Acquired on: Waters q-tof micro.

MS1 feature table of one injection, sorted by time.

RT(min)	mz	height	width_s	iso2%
5.83	840.629	2.1e3	2	-
5.83	849.685	1.6e3	3	-
5.83	880.610	4.2e3	3	-
5.83	907.627	1.9e3	3	-
5.83	782.606	1.1e4	3	-
5.83	874.679	4.4e3	2	-
5.83	853.667	4.4e3	4	-
5.83	861.682	3.1e3	1	-
5.83	659.503	2.2e3	2	-
5.83	808.611	2.1e3	2	-
5.83	617.516	1.7e3	1	-
5.83	629.553	1.6e3	4	-
5.83	801.658	1.6e3	4	-
5.84	890.662	6.4e3	5	-
5.84	643.530	3.5e3	3	-
5.84	664.588	2.3e3	8	-
5.84	806.603	1.7e3	2	-
5.84	932.644	1.8e3	3	-
5.84	759.606	1.5e3	2	-
5.84	845.667	1.4e3	1	-
5.85	848.668	3.2e3	2	-
5.85	642.580	2.8e3	2	-
5.85	846.675	2.4e3	3	-
5.85	871.690	2.2e3	5	-
5.85	876.655	4.6e3	3	-
5.85	896.703	3.1e3	5	-
5.85	881.624	1.5e3	1	-
5.86	877.644	1.1e4	2	16
5.86	838.664	1.1e4	2	-
5.86	852.675	6.2e3	2	-
5.86	602.588	4.7e3	3	-
5.86	891.666	3.9e3	5	-
5.86	872.623	3.2e3	3	-
5.86	806.610	2.3e3	3	-
5.86	902.703	2.3e3	3	-
5.86	945.631	1.7e3	3	-
5.86	848.658	4.6e3	3	-
5.86	828.673	4.5e3	3	-
5.86	774.625	2.1e3	2	-
5.86	620.598	2.0e3	3	-
5.86	852.636	5.4e3	3	-
5.86	708.515	1.9e3	3	-
5.87	762.636	7.7e3	3	9
5.87	916.677	2.8e3	5	66
5.87	873.628	1.6e3	2	-
5.87	732.561	1.4e3	4	-
5.89	808.652	3.9e3	2	-
5.89	746.607	1.5e3	3	-
5.89	704.668	9.4e3	3	-
5.89	852.654	5.4e3	1	-
5.89	705.667	3.6e3	4	-
5.89	389.305	1.9e3	2	-
5.89	870.709	1.6e3	2	-
5.89	790.636	6.2e3	2	-
5.89	722.512	1.4e3	2	-
5.90	686.559	2.4e3	2	-
5.90	616.564	3.8e3	2	-
5.90	899.668	2.1e3	2	-
5.90	709.515	1.8e3	7	-
5.91	822.600	4.8e3	4	-
5.91	576.570	4.0e3	2	-
5.91	632.537	2.6e3	3	-
5.91	776.608	2.2e3	1	-
5.91	824.617	1.2e4	3	-
5.91	830.655	3.2e3	3	-
5.91	794.605	2.3e3	2	-
5.91	652.631	1.9e3	1	-
5.91	785.624	1.8e3	5	-
5.91	840.572	1.4e3	4	-
5.91	659.567	1.4e3	2	-
5.91	809.640	4.6e3	1	-
5.91	898.667	3.7e3	3	-
5.91	659.603	1.6e3	2	-
5.92	685.517	4.4e3	3	-
5.92	744.588	2.7e3	4	-
5.92	996.740	2.0e3	2	-
5.92	602.586	6.3e3	2	-
5.92	669.540	4.1e3	3	-
5.92	796.585	3.5e3	4	-
5.92	620.597	3.2e3	3	-
5.92	776.595	2.9e3	1	-
5.92	658.553	2.8e3	3	-
5.92	678.650	2.7e3	3	-
5.92	846.673	1.2e4	2	-
5.92	642.580	6.4e3	2	-
5.92	804.586	4.4e3	2	-
5.92	869.741	3.9e3	2	-
5.92	647.560	1.5e3	2	-
5.92	900.647	1.5e3	2	-
5.93	648.627	7.5e3	2	-
5.93	630.618	5.4e3	3	7
5.93	669.546	4.9e3	2	16
5.93	664.585	3.6e3	3	17
5.93	826.636	9.6e3	4	-
5.93	771.592	1.9e3	2	-
5.93	633.588	1.7e3	2	-
5.93	745.590	1.5e3	4	-
5.93	855.724	1.4e3	2	-
5.94	870.690	2.8e3	1	-
5.94	771.575	2.5e3	2	-
